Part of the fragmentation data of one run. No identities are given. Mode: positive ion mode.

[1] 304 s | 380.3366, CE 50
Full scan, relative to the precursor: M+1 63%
Product m/z,rel_int [%]
178.3488,100
368.9928,98
93.1198,95

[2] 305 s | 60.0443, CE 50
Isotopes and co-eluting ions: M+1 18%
Product m/z,rel_int [%]
60.0444,100
43.0178,37
42.0338,1

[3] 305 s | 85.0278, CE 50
Product m/z,rel_int [%]
85.0284,100
82.5337,4

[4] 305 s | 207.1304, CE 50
Product m/z,rel_int [%]
86.0319,100
85.0285,96
87.0329,71
88.0362,60
60.0808,38
207.1315,34
128.0217,32
138.9480,31
150.8658,31
50.9173,27

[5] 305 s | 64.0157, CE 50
Product m/z,rel_int [%]
46.1703,100
56.5987,96
40.4550,94
43.3640,89
61.6470,89
56.9662,89
54.6540,88
51.3855,87
58.9164,87
48.6504,87
47.6824,86
53.3506,86
43.2962,84
46.1836,84

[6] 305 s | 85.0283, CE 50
Product m/z,rel_int [%]
85.0283,100
57.0336,13

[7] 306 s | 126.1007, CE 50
Product m/z,rel_int [%]
126.1010,100
109.0744,36
99.0909,10
48.7294,8
69.7451,8
86.3549,7

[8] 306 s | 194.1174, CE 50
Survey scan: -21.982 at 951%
Product m/z,rel_int [%]
135.0442,100
58.0652,76
194.1165,69
103.3620,56
137.6912,55
86.7374,55
47.7912,54
50.6355,51
49.1103,51
43.8981,51

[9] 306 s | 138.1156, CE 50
Product m/z,rel_int [%]
91.1068,100
92.1105,41
47.0532,14

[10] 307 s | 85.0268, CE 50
Product m/z,rel_int [%]
85.0285,100
57.0334,9
45.8837,6
78.8234,6
77.8660,5
51.2609,5
81.0825,5
48.2338,5
42.2299,5

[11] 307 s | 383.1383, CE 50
Product m/z,rel_int [%]
134.2959,100
217.0273,93
62.9658,91
51.5035,87
79.0135,83

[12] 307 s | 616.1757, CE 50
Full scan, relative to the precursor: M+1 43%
Product m/z,rel_int [%]
616.1763,100
557.1635,67
498.1501,59
497.1423,39
483.1266,12
482.1185,6
468.1038,5
496.1356,3
481.1069,3
467.0964,2
484.1338,2
470.1163,2
469.1075,1

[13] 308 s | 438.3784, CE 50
Product m/z,rel_int [%]
89.0599,100
251.6807,61
68.2067,57
67.1041,52

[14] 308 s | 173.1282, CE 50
Product m/z,rel_int [%]
94.6421,100
40.3609,81
72.2372,81
63.3575,79

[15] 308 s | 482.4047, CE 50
Product m/z,rel_int [%]
89.0599,100
95.9590,71
137.0646,68
401.7643,64

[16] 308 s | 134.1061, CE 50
Product m/z,rel_int [%]
86.0964,100
88.1030,35
87.0999,20
44.0493,11

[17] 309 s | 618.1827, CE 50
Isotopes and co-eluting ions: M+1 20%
Product m/z,rel_int [%]
501.1417,100
560.1604,53
500.1364,29
86.5142,16

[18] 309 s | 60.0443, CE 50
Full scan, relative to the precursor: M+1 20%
Product m/z,rel_int [%]
60.0444,100
43.0178,37
42.0338,1

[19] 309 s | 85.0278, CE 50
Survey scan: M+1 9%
Product m/z,rel_int [%]
85.0284,100
57.0335,10
61.6372,5
54.0907,5

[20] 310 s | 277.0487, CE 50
Product m/z,rel_int [%]
67.8599,100
142.4394,88

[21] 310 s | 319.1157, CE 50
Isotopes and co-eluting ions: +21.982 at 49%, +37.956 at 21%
Product m/z,rel_int [%]
144.0308,100
207.0405,81
57.0698,68
232.0721,61

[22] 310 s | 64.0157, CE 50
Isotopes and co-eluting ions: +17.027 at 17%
Product m/z,rel_int [%]
61.4440,100
48.1677,97
48.1704,83
41.3653,80

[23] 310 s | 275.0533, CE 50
Product m/z,rel_int [%]
188.0221,100
146.6797,61
50.9147,44

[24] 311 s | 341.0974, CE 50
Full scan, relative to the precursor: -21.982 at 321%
Product m/z,rel_int [%]
154.1226,100
171.1488,85
55.9406,76
59.8997,69

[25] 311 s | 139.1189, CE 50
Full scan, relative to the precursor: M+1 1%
Product m/z,rel_int [%]
92.1102,100
47.0532,11
139.1196,7
46.0642,4

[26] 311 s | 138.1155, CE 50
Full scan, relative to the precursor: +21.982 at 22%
Product m/z,rel_int [%]
91.1069,100
92.1101,38
47.0532,16

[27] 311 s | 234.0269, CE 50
Product m/z,rel_int [%]
109.2337,100
122.6808,97

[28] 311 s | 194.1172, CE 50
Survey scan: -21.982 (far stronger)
Product m/z,rel_int [%]
135.0443,100
194.1169,72
65.9040,32
148.9841,29

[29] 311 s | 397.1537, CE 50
Product m/z,rel_int [%]
66.7543,100
74.1949,91
101.7845,90
166.0904,87

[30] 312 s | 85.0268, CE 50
Product m/z,rel_int [%]
85.0284,100
44.0496,5
46.6536,5

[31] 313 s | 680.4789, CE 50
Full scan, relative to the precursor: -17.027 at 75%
Product m/z,rel_int [%]
678.6530,100
249.3292,67
120.1714,64
115.0649,64

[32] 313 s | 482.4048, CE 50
Product m/z,rel_int [%]
89.0600,100
133.0861,50
330.2328,43
159.9080,41

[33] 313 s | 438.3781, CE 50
Product m/z,rel_int [%]
89.0594,100
342.7236,94
156.1858,85
335.6653,82

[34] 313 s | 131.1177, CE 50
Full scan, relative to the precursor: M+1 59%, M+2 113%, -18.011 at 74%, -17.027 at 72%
Product m/z,rel_int [%]
86.0964,100
131.1179,18
44.0494,11
74.8786,2
119.0610,2

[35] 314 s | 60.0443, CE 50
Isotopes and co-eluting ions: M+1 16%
Product m/z,rel_int [%]
60.0444,100
43.0178,34
42.0339,1

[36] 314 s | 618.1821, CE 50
Product m/z,rel_int [%]
501.1394,100
560.1552,68
500.1242,22
526.7995,21
388.1246,18
176.0127,18
174.0179,17
112.9337,16
66.9573,16

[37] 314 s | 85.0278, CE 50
Product m/z,rel_int [%]
85.0284,100
57.0335,8
41.3368,7
42.4370,6
54.2403,5

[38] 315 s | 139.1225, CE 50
Product m/z,rel_int [%]
92.1102,100
47.0532,13
139.1218,7
46.0642,5
74.0866,2

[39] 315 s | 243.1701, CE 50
Product m/z,rel_int [%]
243.1718,100
226.2549,77
197.1655,73
58.0650,61
176.1722,44
225.1974,43
60.9273,43
206.9475,42
113.9373,41
64.0415,38

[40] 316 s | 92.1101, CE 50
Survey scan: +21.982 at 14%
Product m/z,rel_int [%]
47.0532,100
92.1103,76
46.0643,26
44.0485,21
45.0218,15

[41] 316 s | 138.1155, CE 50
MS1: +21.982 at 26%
Product m/z,rel_int [%]
91.1068,100
92.1104,35
98.0172,14

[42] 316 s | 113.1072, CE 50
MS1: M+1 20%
Product m/z,rel_int [%]
113.1073,100
96.0810,8
70.2452,6
58.0657,6
49.8135,6
59.7969,5
53.4677,5

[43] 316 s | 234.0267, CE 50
Product m/z,rel_int [%]
57.4376,100
111.8552,86
66.8772,84
104.6827,84
73.8684,82
151.4260,81

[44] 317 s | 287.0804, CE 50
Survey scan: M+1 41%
Product m/z,rel_int [%]
180.0804,100
177.0676,85
97.0047,81
151.9265,35

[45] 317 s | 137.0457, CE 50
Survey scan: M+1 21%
Product m/z,rel_int [%]
137.0458,100
63.8997,8
47.0481,7

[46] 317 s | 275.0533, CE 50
Product m/z,rel_int [%]
188.0204,100
223.9986,91
53.2556,84
84.3436,83
78.7175,82
128.3191,79
57.2032,76

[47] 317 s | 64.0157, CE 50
Product m/z,rel_int [%]
50.2688,100
49.5436,93

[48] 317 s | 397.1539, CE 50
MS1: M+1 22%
Product m/z,rel_int [%]
181.4825,100
253.9828,96
133.2866,92
205.7423,92
161.5632,85
77.6980,81

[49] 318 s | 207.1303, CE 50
Product m/z,rel_int [%]
85.0281,100
86.0320,77
87.0329,57
90.9874,50

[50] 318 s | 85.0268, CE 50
Product m/z,rel_int [%]
85.0284,100
57.0335,11
47.0377,6

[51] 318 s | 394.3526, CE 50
Product m/z,rel_int [%]
394.3473,100
304.2471,66
316.0359,63
172.4595,61
50.7695,60
118.6738,53

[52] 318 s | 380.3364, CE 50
Product m/z,rel_int [%]
239.0397,100
213.9031,99
195.2853,98
78.3190,98
244.6836,96

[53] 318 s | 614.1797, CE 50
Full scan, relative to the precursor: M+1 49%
Product m/z,rel_int [%]
614.1808,100
555.1682,81
496.1562,67
495.1481,39

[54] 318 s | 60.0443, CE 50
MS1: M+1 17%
Product m/z,rel_int [%]
60.0444,100
43.0178,37
42.0337,2

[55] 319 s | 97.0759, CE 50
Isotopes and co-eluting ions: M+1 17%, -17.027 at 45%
Product m/z,rel_int [%]
97.0759,100
97.0396,11

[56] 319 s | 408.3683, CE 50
Product m/z,rel_int [%]
52.8226,100
99.5829,100

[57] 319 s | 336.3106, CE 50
Product m/z,rel_int [%]
132.2430,100
70.1729,95
310.5459,85
60.6166,84
80.7267,83
76.2346,77
214.6855,77

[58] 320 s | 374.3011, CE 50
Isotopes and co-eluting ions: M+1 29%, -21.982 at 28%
Product m/z,rel_int [%]
125.0806,100
103.6725,95
119.1344,87

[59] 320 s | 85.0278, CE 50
Product m/z,rel_int [%]
85.0283,100
47.0838,6
44.0493,6

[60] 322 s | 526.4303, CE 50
Product m/z,rel_int [%]
89.0596,100
177.6129,48
96.1946,45
244.3127,45
148.6699,43
89.2841,43
58.9117,38

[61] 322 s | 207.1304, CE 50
Product m/z,rel_int [%]
86.0320,100
112.0230,73
85.0288,64
87.9834,61

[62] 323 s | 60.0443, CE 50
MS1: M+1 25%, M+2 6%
Product m/z,rel_int [%]
60.0444,100
43.0178,38
42.0337,2

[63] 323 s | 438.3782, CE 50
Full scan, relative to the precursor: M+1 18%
Product m/z,rel_int [%]
89.0600,100
292.0281,99
134.8392,86
101.0979,73

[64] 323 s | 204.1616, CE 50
Product m/z,rel_int [%]
85.0283,100
60.0807,14
145.0497,6
144.1020,3

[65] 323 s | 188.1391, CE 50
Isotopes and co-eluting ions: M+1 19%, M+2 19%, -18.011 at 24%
Product m/z,rel_int [%]
91.9720,100
144.9039,97
111.7771,91
69.7590,90
44.1929,85
45.9183,82
44.8232,80

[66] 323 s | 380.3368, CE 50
Product m/z,rel_int [%]
66.1313,100
94.2116,92
197.7772,86
238.3940,85
357.8326,84
170.8758,83
288.5003,82
55.8125,80

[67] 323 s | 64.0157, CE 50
Product m/z,rel_int [%]
55.6365,100
42.0282,95
40.6202,83
43.0273,81
55.8194,80
45.8145,79
49.3387,76
50.0859,75

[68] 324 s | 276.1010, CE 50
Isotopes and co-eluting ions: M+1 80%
Product m/z,rel_int [%]
200.0853,100
58.0654,60
141.0120,51
51.3869,44
205.3006,38

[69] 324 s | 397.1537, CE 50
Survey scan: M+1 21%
Product m/z,rel_int [%]
71.7583,100
209.6655,98
108.3498,85
55.6545,84
193.6673,82
60.5867,77

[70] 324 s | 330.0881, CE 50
Product m/z,rel_int [%]
76.8348,100
228.8097,98

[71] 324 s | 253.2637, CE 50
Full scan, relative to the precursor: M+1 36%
Product m/z,rel_int [%]
253.2650,100
85.0760,26
133.7885,25
72.3664,24
175.4353,24
51.7749,20
81.3450,19

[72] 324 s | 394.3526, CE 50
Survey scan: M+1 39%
Product m/z,rel_int [%]
228.4380,100
394.3501,100
83.6235,95
55.2932,90
51.9661,89
51.3153,85
79.1374,83
80.8535,82
94.1597,81
212.8362,75

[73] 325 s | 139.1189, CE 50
Product m/z,rel_int [%]
92.1102,100
74.0866,15
47.0532,9
139.1215,7
44.0485,2

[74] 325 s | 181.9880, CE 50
Product m/z,rel_int [%]
99.9353,100
146.9340,92

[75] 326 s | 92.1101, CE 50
Product m/z,rel_int [%]
92.1103,100
47.0532,78
74.0868,71
44.0486,18
61.0646,9

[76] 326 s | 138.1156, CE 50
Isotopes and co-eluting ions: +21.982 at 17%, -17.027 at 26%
Product m/z,rel_int [%]
91.1068,100
92.1102,55
91.1131,16
73.0833,16

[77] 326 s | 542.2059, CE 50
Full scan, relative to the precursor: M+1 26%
Product m/z,rel_int [%]
160.4296,100
285.1236,99
259.5880,85
146.3994,85
65.1667,82
371.0163,78
65.1570,76

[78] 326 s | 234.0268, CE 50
Product m/z,rel_int [%]
94.9076,100
71.7093,93
99.9021,87
83.3275,87
116.8867,82
52.2324,81

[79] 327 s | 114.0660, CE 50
Product m/z,rel_int [%]
44.0494,100
114.0664,98

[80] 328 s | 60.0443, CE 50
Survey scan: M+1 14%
Product m/z,rel_int [%]
60.0444,100
43.0178,36
42.0338,1

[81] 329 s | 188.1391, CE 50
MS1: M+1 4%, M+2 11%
Product m/z,rel_int [%]
94.7469,100
105.9539,95
149.4395,95

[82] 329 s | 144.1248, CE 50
Product m/z,rel_int [%]
58.0651,100
84.0807,76
102.0547,11
144.1259,7

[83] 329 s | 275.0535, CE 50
Product m/z,rel_int [%]
101.0544,100
120.8066,99
63.1218,93
142.0878,83
135.6217,80

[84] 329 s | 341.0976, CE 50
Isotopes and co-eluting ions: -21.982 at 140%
Product m/z,rel_int [%]
154.1232,100
180.4708,88
103.6055,87
81.1263,85
52.7669,81
60.0442,79

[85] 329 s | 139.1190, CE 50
Product m/z,rel_int [%]
92.1102,100
74.0866,16
47.0532,10
139.1213,4
44.0485,3

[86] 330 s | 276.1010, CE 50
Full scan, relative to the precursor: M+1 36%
Product m/z,rel_int [%]
200.0857,100
141.0119,34
71.8664,19
62.2901,19
74.9860,18
64.7767,18
94.2157,18
251.6177,18
106.6776,17

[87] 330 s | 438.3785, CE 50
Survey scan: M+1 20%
Product m/z,rel_int [%]
89.0599,100
87.2629,88
153.0885,87
194.5567,86
52.6209,86
63.5358,83
53.7333,80
132.7106,80
233.4230,79
114.3265,78
84.1397,78

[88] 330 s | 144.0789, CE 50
Product m/z,rel_int [%]
58.0651,100
84.0807,75
102.0550,13
98.0962,7

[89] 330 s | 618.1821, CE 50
Product m/z,rel_int [%]
501.1401,100
560.1580,38
348.6777,20
70.9831,17

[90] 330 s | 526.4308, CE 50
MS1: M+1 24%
Product m/z,rel_int [%]
89.0601,100
98.9833,51
430.0009,50
98.9378,50

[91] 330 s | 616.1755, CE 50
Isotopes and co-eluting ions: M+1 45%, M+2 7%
Product m/z,rel_int [%]
616.1760,100
498.1499,89
557.1625,81
497.1418,62
483.1259,18
482.1192,11
468.1008,6
496.1352,4
481.1115,3
467.0946,3
557.0503,3
470.1205,2
484.1397,2
497.2363,2

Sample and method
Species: Homo sapiens (uninfected)
MS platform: Thermo Orbitrap Exploris 240
Run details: dose: 41 µM; health: uninfected; material: red blood cells; time: 12 h; chromatography: HILIC; Atlantis Premier BEH Z-HILIC (100 x 2.1mm, 1.7um)
Dataset: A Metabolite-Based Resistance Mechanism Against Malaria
